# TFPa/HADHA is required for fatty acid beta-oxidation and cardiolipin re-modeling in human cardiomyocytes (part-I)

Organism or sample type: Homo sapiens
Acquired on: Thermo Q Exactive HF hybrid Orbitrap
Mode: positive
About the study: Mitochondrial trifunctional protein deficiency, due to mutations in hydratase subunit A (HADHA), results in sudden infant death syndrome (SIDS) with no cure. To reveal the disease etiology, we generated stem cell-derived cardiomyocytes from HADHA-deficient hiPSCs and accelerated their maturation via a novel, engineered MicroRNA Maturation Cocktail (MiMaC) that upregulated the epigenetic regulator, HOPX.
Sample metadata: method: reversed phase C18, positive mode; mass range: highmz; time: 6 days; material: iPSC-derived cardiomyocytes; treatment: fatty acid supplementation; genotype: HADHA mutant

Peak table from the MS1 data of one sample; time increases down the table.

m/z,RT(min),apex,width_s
1560.6223,6.10,7.5e4,2
1557.6184,6.10,7.2e4,4
1914.3946,6.10,6.5e4,3
1903.3956,6.10,5.0e4,3
1445.0578,6.10,3.8e4,2
1999.3734,6.10,3.7e4,3
1530.1529,6.11,3.3e5,6
1922.3925,6.11,1.8e5,2
1548.5988,6.11,1.3e5,3
1561.6128,6.11,1.2e5,2
1537.6099,6.11,1.1e5,3
1632.0900,6.11,1.1e5,4
1942.4062,6.11,1.1e5,3
1931.4059,6.11,1.1e5,3
1209.7305,6.11,1.1e5,5
1897.3852,6.11,1.0e5,2
1992.8833,6.11,1.0e5,2
1915.8959,6.11,9.1e4,4
1546.6246,6.11,8.7e4,3
1919.8914,6.11,8.3e4,4
1541.6148,6.11,7.2e4,3
1918.4002,6.11,6.9e4,3
1571.2107,6.11,6.6e4,2
1906.8900,6.11,6.5e4,3
1427.1045,6.11,6.4e4,3
1495.0842,6.11,6.3e4,5
1901.3809,6.11,6.2e4,3
1626.0676,6.11,6.1e4,3
1998.8700,6.11,5.9e4,2
1527.5996,6.11,5.4e4,2
1482.1334,6.11,5.1e4,3
1210.8071,6.11,4.3e4,2
1204.7785,6.11,3.4e4,3
1908.8746,6.12,8.5e4,2
1908.3834,6.12,8.5e4,3
1897.8830,6.12,7.4e4,2
1566.6225,6.12,5.7e4,4
1528.0538,6.12,5.5e4,3
1547.6072,6.12,5.3e4,2
1455.1236,6.12,3.6e4,2
1658.1183,6.12,3.4e4,3
1917.9021,6.12,7.1e4,4
1512.5979,6.12,5.2e4,2
1894.8725,6.12,5.0e4,2
1902.8852,6.12,4.3e4,3
1436.1024,6.12,4.0e4,3
1556.0619,6.13,3.0e5,3
1523.5943,6.13,6.4e4,2
1534.5889,6.13,5.3e4,3
1428.1051,6.13,5.1e4,3
1569.6117,6.13,4.7e4,4
1894.3677,6.13,4.6e4,2
1556.6216,6.13,4.5e4,3
1883.8668,6.13,4.4e4,1
1545.5895,6.13,4.1e4,2
1884.3706,6.13,3.4e4,3
1583.0763,6.13,9.6e4,3
1448.1053,6.13,8.8e4,4
1453.1212,6.13,5.7e4,4
1505.1127,6.13,4.6e4,2
1358.0964,6.13,3.7e4,1
1873.8688,6.13,3.7e4,2
1515.5921,6.13,3.6e4,2
1484.0637,6.14,2.4e5,2
1507.0488,6.14,1.8e5,3
1470.0866,6.14,7.3e4,3
1904.8641,6.14,4.2e4,3
1498.5835,6.14,3.7e4,1
1964.8793,6.14,3.8e4,2
1486.0627,6.15,1.1e5,2
1508.0553,6.15,7.3e4,2
1585.2160,6.15,6.6e4,3
1205.0400,6.15,2.6e5,3
1376.1414,6.15,2.5e5,3
1506.0434,6.15,2.0e5,2
1578.1426,6.15,1.3e5,4
1386.1620,6.15,9.1e4,3
1308.0800,6.15,9.1e4,3
1582.0750,6.15,8.3e4,4
1543.0827,6.15,5.5e4,2
1909.8701,6.15,3.6e4,1
1402.1577,6.16,2.1e5,3
1210.7348,6.16,6.5e4,6
1609.1002,6.16,5.8e4,1
1412.1775,6.16,5.5e4,2
1532.0562,6.16,1.3e5,2
1518.0862,6.16,1.0e5,2
1286.0971,6.16,4.4e4,2
1605.1577,6.16,4.1e4,2
1358.8463,6.16,3.4e4,1
1417.8064,6.16,1.4e5,3
1391.7878,6.16,4.0e4,3
1496.1030,6.17,2.4e5,2
1510.0696,6.17,1.9e5,2
1384.1433,6.17,7.0e4,3
1541.0693,6.17,6.8e4,1
1528.5945,6.17,5.0e4,6
1428.1731,6.17,4.5e4,2
1968.9017,6.17,3.8e4,2
1381.8275,6.17,3.6e4,2
1375.8216,6.17,2.4e5,5
1361.0428,6.17,1.3e5,4
1344.1644,6.17,1.2e5,3
1356.8986,6.17,5.6e4,4
1960.3903,6.17,3.4e4,2
1564.1586,6.18,2.8e5,6
1573.1607,6.18,1.3e5,5
1583.1886,6.18,1.2e5,3
1950.8934,6.18,7.3e4,6
1360.0972,6.18,7.0e4,4
1258.0717,6.18,6.1e4,2
1938.8897,6.18,4.9e4,2
1566.6267,6.18,4.5e4,3
1871.8891,6.18,4.2e4,4
1505.6062,6.18,4.2e4,3
1558.0721,6.19,2.3e5,6
1334.0815,6.19,2.1e5,3
1551.6145,6.19,8.2e4,6
1599.1699,6.19,6.8e4,4
1257.0686,6.19,4.8e4,4
1555.6176,6.19,4.3e4,3
1911.8962,6.20,3.4e5,4
1595.2207,6.20,3.2e5,4
1911.3958,6.20,3.0e5,4
1586.2110,6.20,3.0e5,3
1889.4099,6.20,2.8e5,3
1376.8255,6.20,2.6e5,4
1533.6098,6.20,2.6e5,4
1319.8565,6.20,2.4e5,4
1462.1217,6.20,2.4e5,3
1913.8933,6.20,2.3e5,4
1590.1761,6.20,2.2e5,6
1551.1779,6.20,2.1e5,2
1530.6116,6.20,2.0e5,5
1567.0776,6.20,1.9e5,7
1312.1109,6.20,1.9e5,2
1354.8946,6.20,1.6e5,4
1470.1261,6.20,1.5e5,3
1349.8078,6.20,1.4e5,4
1882.4116,6.20,1.3e5,3
1342.0970,6.20,1.3e5,3
1293.8412,6.20,1.3e5,4
1882.9069,6.20,1.3e5,2
1554.1119,6.20,1.2e5,5
1320.1177,6.20,1.2e5,3
1576.2073,6.20,1.1e5,3
1608.1924,6.20,1.0e5,4
1579.2223,6.20,9.6e4,3
1935.3753,6.20,9.5e4,3
1574.0825,6.20,7.9e4,4
1875.9025,6.20,7.6e4,3
1593.1967,6.20,7.3e4,5
1947.3811,6.20,7.2e4,5
1328.8765,6.20,6.6e4,3
1868.9060,6.20,5.3e4,3
1483.1311,6.20,4.4e4,5
1871.3976,6.20,3.9e4,2
1917.8961,6.21,2.1e5,5
1879.9024,6.21,1.3e5,3
1545.5967,6.21,1.3e5,4
1541.6033,6.21,1.2e5,5
1572.1483,6.21,1.2e5,4
1507.6262,6.21,1.2e5,3
1525.6085,6.21,1.2e5,4
1511.6249,6.21,1.1e5,3
1484.1082,6.21,8.0e4,3
1503.6109,6.21,5.4e4,3
1514.6144,6.21,1.6e5,3
1554.2353,6.21,9.5e4,3
1888.9088,6.22,3.6e5,3
1897.4080,6.22,3.5e5,3
1893.4091,6.22,3.4e5,3
1884.4100,6.22,3.2e5,3
1912.9026,6.22,3.1e5,4
1907.8972,6.22,3.0e5,4
1594.2170,6.22,2.9e5,4
1897.9075,6.22,2.9e5,3
1526.6155,6.22,2.8e5,4
1905.9030,6.22,2.7e5,3
1915.3947,6.22,2.5e5,4
1529.6076,6.22,2.4e5,4
1531.6201,6.22,2.1e5,4
1463.1228,6.22,2.0e5,3
1553.1145,6.22,1.9e5,6
1545.2103,6.22,1.8e5,3
1505.1494,6.22,1.7e5,3
1596.2288,6.22,1.6e5,3
1471.1292,6.22,1.5e5,3
1877.4074,6.22,1.1e5,3
1549.5947,6.22,9.6e4,4
1950.3920,6.22,6.8e4,6
1957.8772,6.22,5.6e4,5
1561.6672,6.22,5.1e4,2
1560.5839,6.22,5.0e4,2
1329.8772,6.22,4.5e4,3
1914.8934,6.23,2.7e5,4
1585.2696,6.23,2.0e5,3
1577.2640,6.23,1.7e5,2
1544.6057,6.23,1.3e5,4
1933.8903,6.23,1.3e5,3
